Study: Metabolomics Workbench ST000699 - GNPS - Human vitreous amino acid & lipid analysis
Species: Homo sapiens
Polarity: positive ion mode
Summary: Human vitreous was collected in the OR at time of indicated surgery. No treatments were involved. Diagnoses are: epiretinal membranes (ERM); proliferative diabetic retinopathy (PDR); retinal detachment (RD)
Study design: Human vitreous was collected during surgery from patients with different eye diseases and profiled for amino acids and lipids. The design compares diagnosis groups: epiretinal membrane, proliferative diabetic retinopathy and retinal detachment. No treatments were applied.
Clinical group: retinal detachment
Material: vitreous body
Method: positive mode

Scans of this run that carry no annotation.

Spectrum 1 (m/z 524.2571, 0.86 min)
331.129 14
377.093 6
387.190 9
395.102 17
433.152 7
451.163 100
507.227 6
524.257 13

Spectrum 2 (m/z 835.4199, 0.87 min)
419.185 3
420.182 3
420.215 3
421.216 100
437.193 51
835.413 56

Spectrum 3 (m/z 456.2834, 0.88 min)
59.064 41
88.113 100
119.090 8
120.086 4
156.136 12
230.253 4
240.153 4
324.919 6
414.953 4
438.876 17

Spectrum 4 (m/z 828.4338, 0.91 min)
119.085 18
247.129 3
263.129 17
281.137 3
397.200 91
414.226 100
415.212 24
432.236 13
437.189 3
828.424 22

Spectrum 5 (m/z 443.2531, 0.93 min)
59.063 58
59.083 2
119.087 15
147.116 5
322.993 2
338.931 4
339.014 4
357.017 12
443.254 100

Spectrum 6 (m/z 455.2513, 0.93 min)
59.062 34
119.085 8
120.090 1
319.195 1
412.923 1
438.245 2
438.319 2
453.710 1
455.254 100

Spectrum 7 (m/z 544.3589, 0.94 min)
88.112 36
127.114 4
327.255 7
355.283 84
383.315 43
438.198 8
439.241 2
526.868 6
526.889 5
544.363 100

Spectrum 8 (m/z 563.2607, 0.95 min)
59.062 7
59.066 3
59.072 2
262.981 5
276.146 5
421.172 10
459.183 13
502.960 2
503.121 19
563.263 100

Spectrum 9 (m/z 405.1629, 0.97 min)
133.066 17
159.119 6
175.015 11
187.112 13
293.033 11
318.943 5
337.172 9
349.097 49
388.193 5
405.164 100

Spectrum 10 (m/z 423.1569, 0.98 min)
175.012 1
258.988 1
293.033 1
294.038 2
300.930 1
349.095 1
350.102 11
378.959 1
406.159 11
423.157 100

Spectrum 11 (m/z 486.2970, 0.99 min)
88.114 61
102.128 5
119.088 2
133.064 4
297.201 2
325.237 2
433.345 3
469.249 8
469.313 3
486.297 100

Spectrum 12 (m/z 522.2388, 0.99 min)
260.992 6
337.023 11
393.086 42
449.149 100
466.178 3
505.219 15
522.242 15

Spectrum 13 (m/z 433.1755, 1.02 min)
119.085 53
120.089 23
133.064 10
135.080 21
136.084 9
281.138 6
282.141 16
392.169 18
416.214 100
433.173 22

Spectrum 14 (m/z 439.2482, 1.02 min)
119.085 100
133.065 34
239.148 17
256.963 8
258.962 6
261.111 39
274.973 9
277.117 6
305.176 7
439.250 84

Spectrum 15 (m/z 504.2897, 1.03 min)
119.085 35
133.064 3
135.080 2
187.096 5
263.130 6
397.201 5
407.332 3
415.211 6
455.243 100
504.295 13

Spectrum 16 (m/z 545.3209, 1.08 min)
59.063 17
88.114 11
89.116 4
328.253 6
355.284 33
356.288 65
383.314 18
384.318 34
527.890 9
545.321 100

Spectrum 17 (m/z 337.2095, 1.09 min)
59.063 100
105.071 12
133.066 41
159.116 13
172.939 11
187.110 24
214.951 15
216.950 21
216.956 15
256.966 23

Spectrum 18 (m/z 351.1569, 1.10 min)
133.064 4
173.133 13
193.064 70
231.072 10
247.077 5
259.072 25
277.082 100
319.225 40
333.282 18

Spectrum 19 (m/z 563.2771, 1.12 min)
59.063 36
119.092 26
147.111 7
405.165 78
405.266 24
420.971 100
440.971 74

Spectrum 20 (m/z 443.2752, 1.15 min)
59.063 15
89.062 19
145.122 6
147.121 6
187.033 10
199.077 8
296.948 6
339.005 10
398.211 32
443.274 100

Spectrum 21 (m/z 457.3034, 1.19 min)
59.063 37
135.081 1
156.139 2
161.133 2
161.144 1
337.201 2
397.212 1
398.204 2
399.250 11
457.303 100

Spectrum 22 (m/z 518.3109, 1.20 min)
87.080 4
119.085 34
135.078 3
263.129 9
335.181 3
357.290 5
397.206 4
415.209 17
469.257 100
518.307 9

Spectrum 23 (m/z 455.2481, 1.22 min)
59.062 52
111.041 3
119.085 37
129.056 3
133.064 5
187.094 3
263.137 3
279.112 4
397.203 7
455.250 100

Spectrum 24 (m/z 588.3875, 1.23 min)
88.113 17
102.141 2
399.255 3
413.893 2
415.222 2
417.273 2
469.256 3
547.160 20
553.372 3
588.391 100

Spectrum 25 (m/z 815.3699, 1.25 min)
199.072 12
299.159 13
300.171 10
399.249 98
400.254 90
401.260 2
419.185 100
421.223 3
660.332 4
812.743 3

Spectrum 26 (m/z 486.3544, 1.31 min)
59.066 3
88.113 71
119.085 3
167.108 3
173.133 4
325.232 8
393.259 4
399.260 6
469.250 10
486.357 100

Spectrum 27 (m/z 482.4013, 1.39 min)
133.090 25
177.112 14
195.136 2
227.193 3
283.171 55
331.141 23
465.253 6
465.348 22
465.382 29
482.396 100

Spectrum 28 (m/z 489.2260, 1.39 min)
59.063 53
119.085 37
120.089 11
136.083 9
296.960 15
327.252 95
328.257 100
416.214 38
472.272 30
489.227 93

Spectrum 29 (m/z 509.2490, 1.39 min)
303.119 2
375.184 3
437.195 15
447.168 1
477.210 2
477.233 4
509.249 100

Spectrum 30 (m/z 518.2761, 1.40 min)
88.112 7
119.085 34
263.129 17
335.182 6
356.288 9
357.227 6
357.286 5
415.206 11
469.259 100
518.274 14

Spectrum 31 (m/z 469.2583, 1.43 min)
59.061 4
119.085 62
133.062 9
157.107 6
263.127 18
349.165 26
367.176 15
397.193 17
425.186 5
469.262 100

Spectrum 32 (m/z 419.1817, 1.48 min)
89.062 2
133.081 4
275.173 3
285.102 1
293.129 4
298.957 4
318.194 3
326.712 7
384.316 5
419.177 100

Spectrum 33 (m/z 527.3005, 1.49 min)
59.065 27
113.098 76
119.084 6
219.175 72
426.154 100
507.149 34

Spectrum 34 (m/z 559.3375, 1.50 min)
59.063 19
223.051 3
271.204 4
297.125 4
335.180 4
430.077 7
469.256 8
486.143 9
542.208 51
559.337 100

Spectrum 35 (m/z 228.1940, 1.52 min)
67.056 10
81.072 11
95.083 25
109.103 33
133.107 15
149.059 23
151.119 11
193.154 28
211.167 21
228.192 100

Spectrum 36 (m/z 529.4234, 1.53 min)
59.063 100
384.138 11
409.164 9
409.183 35
415.208 9
443.182 19
469.137 40
469.156 43
473.196 22
529.425 63

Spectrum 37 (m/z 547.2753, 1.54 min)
59.063 11
119.087 22
383.142 17
401.154 16
404.227 8
425.148 19
437.190 5
443.173 11
530.378 21
547.277 100

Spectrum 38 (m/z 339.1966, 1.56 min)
98.976 6
133.064 44
158.997 8
177.005 3
189.127 100
219.018 6
256.964 14
339.194 10

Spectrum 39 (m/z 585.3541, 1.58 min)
59.063 16
113.094 4
113.103 3
171.150 8
473.277 1
525.198 3
585.351 100

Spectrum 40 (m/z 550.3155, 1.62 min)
119.085 40
135.079 13
237.162 23
279.122 26
309.136 14
437.177 6
437.201 33
438.197 100
533.279 79
533.318 7

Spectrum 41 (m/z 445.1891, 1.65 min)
147.118 3
156.983 2
187.030 4
223.052 14
257.034 5
333.063 7
335.176 2
338.890 4
389.116 11
445.189 100

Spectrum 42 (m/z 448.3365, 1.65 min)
133.084 12
140.983 7
161.094 11
177.108 9
225.044 12
340.210 26
348.719 34
397.239 8
431.209 100
448.337 34

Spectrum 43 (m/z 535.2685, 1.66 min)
59.062 20
120.090 1
256.968 6
326.966 2
395.089 1
414.951 21
432.961 5
435.177 3
475.270 1
535.271 100

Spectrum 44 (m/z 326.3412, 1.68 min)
57.071 1
88.111 4
102.092 5
121.064 3
159.105 3
163.153 2
183.102 14
291.198 2
309.251 6
326.340 100

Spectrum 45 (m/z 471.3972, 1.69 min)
119.086 100
133.081 16
135.080 22
177.115 15
286.183 36
295.119 13
371.238 12
413.281 24
415.210 32
454.386 11

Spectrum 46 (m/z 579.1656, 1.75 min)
102.127 7
117.010 10
279.114 9
414.975 12
414.989 13
516.882 7
517.021 5
517.073 5
549.164 40
579.169 100

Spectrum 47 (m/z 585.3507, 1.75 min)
59.063 15
105.003 1
113.098 5
171.148 10
437.203 1
455.169 1
465.165 1
473.264 3
502.976 2
585.353 100

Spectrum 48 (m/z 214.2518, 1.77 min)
57.076 4
95.082 3
112.968 6
113.950 10
130.977 3
131.963 3
154.976 8
172.987 27
179.113 2
214.253 100

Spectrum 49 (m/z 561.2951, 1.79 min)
59.063 26
60.067 1
374.972 4
397.158 5
415.162 15
455.126 5
457.179 10
459.159 15
520.205 8
561.290 100

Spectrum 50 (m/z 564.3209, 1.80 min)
88.113 52
119.084 10
133.063 11
279.121 10
413.196 34
435.168 4
477.214 5
529.254 2
547.263 40
564.319 100

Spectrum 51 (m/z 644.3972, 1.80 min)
88.114 18
327.253 2
459.281 7
500.068 8
541.145 4
557.304 5
584.278 6
603.154 2
627.492 2
644.392 100

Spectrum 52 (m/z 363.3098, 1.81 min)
89.064 18
133.087 26
195.124 100
198.976 20
201.149 13
202.150 37
204.938 20
242.986 22
281.180 32
328.254 71

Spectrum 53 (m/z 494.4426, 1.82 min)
88.116 15
165.031 15
229.002 23
328.264 15
379.108 20
435.168 79
438.169 17
477.211 100
477.293 14
494.438 35

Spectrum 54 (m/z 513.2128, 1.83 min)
186.081 3
250.983 15
393.172 4
457.151 100
513.216 54

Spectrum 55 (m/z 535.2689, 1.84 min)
59.062 22
119.080 5
256.963 8
263.126 4
307.115 4
414.950 17
432.963 18
518.206 12
518.260 30
535.269 100

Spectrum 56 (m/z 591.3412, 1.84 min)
59.065 8
256.960 1
461.318 1
529.161 4
591.344 100

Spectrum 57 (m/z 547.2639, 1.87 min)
119.084 30
133.065 18
413.180 16
435.171 36
450.394 16
460.954 52
487.198 100
503.014 13
530.270 34
547.268 37

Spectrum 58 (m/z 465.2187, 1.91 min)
119.086 17
220.124 32
223.149 11
235.147 100
236.153 10
237.164 29
281.110 15
313.136 15
331.145 61
465.223 18

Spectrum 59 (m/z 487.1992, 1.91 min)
219.053 14
353.128 15
364.912 1
487.198 100

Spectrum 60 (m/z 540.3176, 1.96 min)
104.108 31
177.113 17
259.019 15
260.015 16
327.205 21
433.198 9
523.184 10
523.212 10
532.341 70
540.319 100

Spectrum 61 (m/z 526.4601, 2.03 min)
89.061 16
133.087 32
177.112 16
221.138 5
239.149 4
283.175 5
327.202 100
453.124 2
509.186 5
509.405 23

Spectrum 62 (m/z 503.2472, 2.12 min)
171.113 8
229.003 19
313.118 33
338.968 13
356.986 11
420.965 36
442.930 9
447.188 57
460.525 8
503.242 100

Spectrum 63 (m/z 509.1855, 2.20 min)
223.049 5
323.024 4
379.094 9
380.095 11
435.152 10
436.163 8
453.123 10
468.165 5
492.229 20
509.188 100

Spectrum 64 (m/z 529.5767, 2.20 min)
59.063 53
59.072 18
59.084 7
119.085 8
279.120 31
417.158 33
469.153 30
473.212 30
512.187 100

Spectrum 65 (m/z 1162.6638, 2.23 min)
630.234 5
630.376 5
631.381 10
632.229 9
632.395 100
845.618 12
846.616 15
846.644 8
864.640 5
1102.852 7

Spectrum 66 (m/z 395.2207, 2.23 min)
89.061 31
90.063 9
133.086 25
195.124 100
196.127 60
295.196 20
313.170 17
377.203 12
377.326 13
378.331 65

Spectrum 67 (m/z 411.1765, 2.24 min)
133.065 39
308.155 16
310.167 99
311.172 13
327.076 39
328.176 18
351.201 40
369.129 11
370.211 21
411.179 100

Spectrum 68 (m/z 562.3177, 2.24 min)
119.087 39
263.124 10
307.112 11
397.204 11
411.185 11
452.167 17
531.271 85
545.271 15
545.314 18
562.319 100

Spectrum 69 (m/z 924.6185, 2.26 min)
195.124 24
377.327 55
394.352 100
531.265 3
924.617 5

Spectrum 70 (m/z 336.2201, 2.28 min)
56.971 3
268.257 4
268.268 3
295.193 100
313.203 30
316.768 4
331.211 7
336.221 6

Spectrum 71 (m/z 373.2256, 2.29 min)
271.932 15
271.948 6
295.194 100
313.211 34
315.178 19
332.207 9
355.213 15
355.286 7
356.111 9
373.223 14

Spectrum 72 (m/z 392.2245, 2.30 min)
149.024 29
150.034 14
168.036 6
271.934 12
308.156 11
310.169 100
328.178 18
351.204 15
357.207 6
392.229 10

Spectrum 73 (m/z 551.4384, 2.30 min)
119.086 27
120.090 15
236.155 8
237.162 9
238.170 11
295.193 84
310.137 11
313.202 25
414.196 13
534.286 100

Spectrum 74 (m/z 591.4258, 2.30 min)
59.063 100
119.090 6
471.129 6
471.158 12
471.180 9
489.214 6
533.347 18
591.424 85

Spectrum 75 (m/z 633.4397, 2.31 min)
102.128 4
219.178 2
355.282 14
377.195 17
453.182 12
513.206 4
573.249 3
573.413 100
574.421 3
591.432 27

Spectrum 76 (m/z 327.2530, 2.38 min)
57.071 4
57.081 4
98.985 4
127.111 13
152.064 19
153.068 8
228.095 14
233.026 4
251.045 4
327.255 100

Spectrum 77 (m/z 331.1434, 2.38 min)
91.057 20
92.057 14
149.023 19
205.105 16
220.127 100
235.148 74
236.121 24
251.142 21
299.125 12
314.155 19

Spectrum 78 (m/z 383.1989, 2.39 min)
81.073 2
83.052 4
119.085 16
159.022 3
236.957 2
322.996 6
323.172 2
340.996 3
357.010 6
383.201 100

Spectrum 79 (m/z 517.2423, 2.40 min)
127.109 11
164.951 12
327.252 55
328.257 59
355.284 99
356.288 100
374.924 9
405.129 13
456.945 28
461.180 37

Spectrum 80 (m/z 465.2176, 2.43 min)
119.084 8
197.073 7
220.124 33
223.147 22
225.067 10
235.148 100
237.163 22
281.108 12
331.143 88
465.219 7

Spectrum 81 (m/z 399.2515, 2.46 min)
59.061 4
199.068 27
256.962 56
274.970 17
299.160 50
338.969 100
338.995 9
356.975 32
381.327 7
399.256 72

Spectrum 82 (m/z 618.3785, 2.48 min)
60.063 2
88.113 66
119.088 6
618.376 100

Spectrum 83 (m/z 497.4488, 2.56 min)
89.061 22
133.086 30
134.090 9
177.112 16
178.116 7
195.125 4
239.148 4
283.176 100
284.179 91
480.397 62

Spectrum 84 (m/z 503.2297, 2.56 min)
147.020 42
321.027 43
328.260 7
338.963 15
338.979 18
377.090 100
420.967 12
433.161 32
447.168 11
503.232 77

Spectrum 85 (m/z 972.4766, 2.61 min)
581.243 13
637.306 100
654.331 27
972.483 17

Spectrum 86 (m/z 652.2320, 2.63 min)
579.222 2
579.243 5
635.285 100
643.308 4
644.327 2

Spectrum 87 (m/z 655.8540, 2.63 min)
337.025 4
393.085 3
394.090 2
525.179 4
526.183 12
581.242 9
582.246 50
637.303 4
638.308 100
639.311 6

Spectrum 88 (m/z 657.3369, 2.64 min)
528.188 6
581.238 13
582.244 8
583.248 12
584.250 32
637.302 26
638.306 22
639.307 8
640.313 100
657.328 28

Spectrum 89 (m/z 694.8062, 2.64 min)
59.065 3
525.176 8
579.533 100
581.240 30
637.305 64
656.278 17
665.282 5
677.411 4
686.291 13
694.798 43

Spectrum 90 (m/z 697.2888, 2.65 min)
525.182 8
581.242 32
582.244 2
637.304 100
638.309 8
659.292 3
697.280 3

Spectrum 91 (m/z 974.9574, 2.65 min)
581.242 12
637.304 100
638.306 10
639.310 9
640.312 4
654.333 18
655.337 3
659.284 70
966.443 4
974.957 58

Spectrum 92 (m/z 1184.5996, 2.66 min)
119.086 3
397.200 5
411.180 2
531.273 100
548.301 12
637.302 5
1184.597 38

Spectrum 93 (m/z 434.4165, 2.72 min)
88.114 100
349.212 11
374.254 8
393.217 5
399.269 9
399.329 6
417.153 10
417.215 18
417.315 5
434.418 44

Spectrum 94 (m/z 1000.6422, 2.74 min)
151.097 35
347.316 46
364.343 100
525.181 3
581.245 8
637.300 5
654.321 2
1000.638 35

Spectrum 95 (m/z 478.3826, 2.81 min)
59.062 3
88.112 100
88.888 4
281.049 7
478.384 64

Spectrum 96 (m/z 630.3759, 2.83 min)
100.112 16
119.085 11
133.064 3
263.130 6
307.118 3
397.199 6
411.172 4
529.568 2
531.273 62
630.377 100

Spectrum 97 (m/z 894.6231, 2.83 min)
133.092 2
151.096 25
347.311 90
364.278 4
364.340 100
433.142 7
433.153 4
531.262 22
553.272 8
894.635 6

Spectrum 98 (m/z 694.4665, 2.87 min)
304.310 2
347.233 2
407.258 3
413.260 3
579.534 100
677.508 3
694.457 19

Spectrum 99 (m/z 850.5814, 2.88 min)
119.085 7
263.132 6
303.292 10
307.114 3
320.314 9
397.199 10
411.174 4
531.274 100
548.296 10
850.593 12

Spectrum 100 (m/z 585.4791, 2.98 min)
59.061 100
59.071 33
133.086 13
159.078 7
219.167 9
371.224 78
473.179 50
585.481 84

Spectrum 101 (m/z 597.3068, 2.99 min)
59.063 14
372.922 1
403.220 3
455.137 25
456.950 1
473.143 6
512.165 1
537.280 10
553.113 1
597.307 100

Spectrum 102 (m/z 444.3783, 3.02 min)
59.063 86
277.219 2
310.207 3
315.183 2
323.227 3
427.241 8
444.378 100

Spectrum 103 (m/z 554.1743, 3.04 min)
223.064 28
266.997 25
281.051 27
285.010 7
297.082 8
355.070 81
371.099 100
420.182 16
537.150 7
554.175 12

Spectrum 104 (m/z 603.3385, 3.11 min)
59.063 9
435.170 8
439.209 8
457.208 6
496.990 10
519.226 4
521.382 29
541.243 20
542.964 6
603.334 100

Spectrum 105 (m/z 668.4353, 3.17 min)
309.209 24
310.213 30
323.222 76
324.226 60
341.237 21
342.239 27
383.248 14
607.493 12
608.499 100
626.508 13

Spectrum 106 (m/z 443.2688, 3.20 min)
309.210 41
323.224 100
324.229 4
327.218 17
341.236 28
359.248 4
383.243 21
383.284 2
401.262 6
443.266 35

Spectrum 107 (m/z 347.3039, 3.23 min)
58.077 8
111.107 12
123.115 8
251.210 6
287.218 9
306.301 26
329.277 50
329.295 63
329.332 27
347.306 100

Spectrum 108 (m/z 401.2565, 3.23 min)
323.225 100
341.221 4
341.239 17
360.234 14
383.263 37

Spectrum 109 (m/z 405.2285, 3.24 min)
59.063 3
60.078 2
237.239 5
323.228 85
341.233 11
341.249 9
345.224 12
364.253 4
405.229 100

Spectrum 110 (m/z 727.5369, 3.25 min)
309.208 10
323.225 18
327.219 4
341.233 7
383.252 11
443.267 21
607.497 24
667.517 100
685.528 4
727.538 8

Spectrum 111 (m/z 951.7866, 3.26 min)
323.227 5
341.237 3
607.492 22
667.516 100
685.525 5
891.758 10
909.786 2
951.793 24

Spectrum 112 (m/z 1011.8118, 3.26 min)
309.206 4
327.219 3
667.517 100
685.525 7
727.459 4
727.542 16
951.699 10
951.749 4
951.793 20
1011.803 96

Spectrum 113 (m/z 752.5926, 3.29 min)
149.024 12
221.175 39
250.177 30
266.173 14
362.305 13
391.284 56
408.307 100
690.495 20
692.491 10
752.589 17

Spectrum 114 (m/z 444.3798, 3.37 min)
59.064 69
315.191 7
323.226 17
324.229 64
341.234 11
342.236 26
384.023 8
384.247 13
427.299 18
444.378 100

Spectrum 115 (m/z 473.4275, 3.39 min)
59.063 83
83.063 6
88.113 27
399.261 6
413.269 100
414.268 100
415.265 22
431.264 7
438.407 7
456.254 13

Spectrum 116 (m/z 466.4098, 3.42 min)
87.080 12
133.086 12
195.122 36
359.315 15
363.310 31
377.322 30
406.233 11
417.353 40
449.131 8
466.411 100

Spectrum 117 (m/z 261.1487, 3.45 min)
98.976 100
99.978 42
99.998 9
140.000 28
141.005 8
158.995 61
159.029 8
160.001 46
160.036 17
201.056 22

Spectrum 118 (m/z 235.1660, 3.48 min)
57.074 16
98.976 13
157.014 2
158.016 13
179.108 20
217.053 2
217.073 4
235.170 100
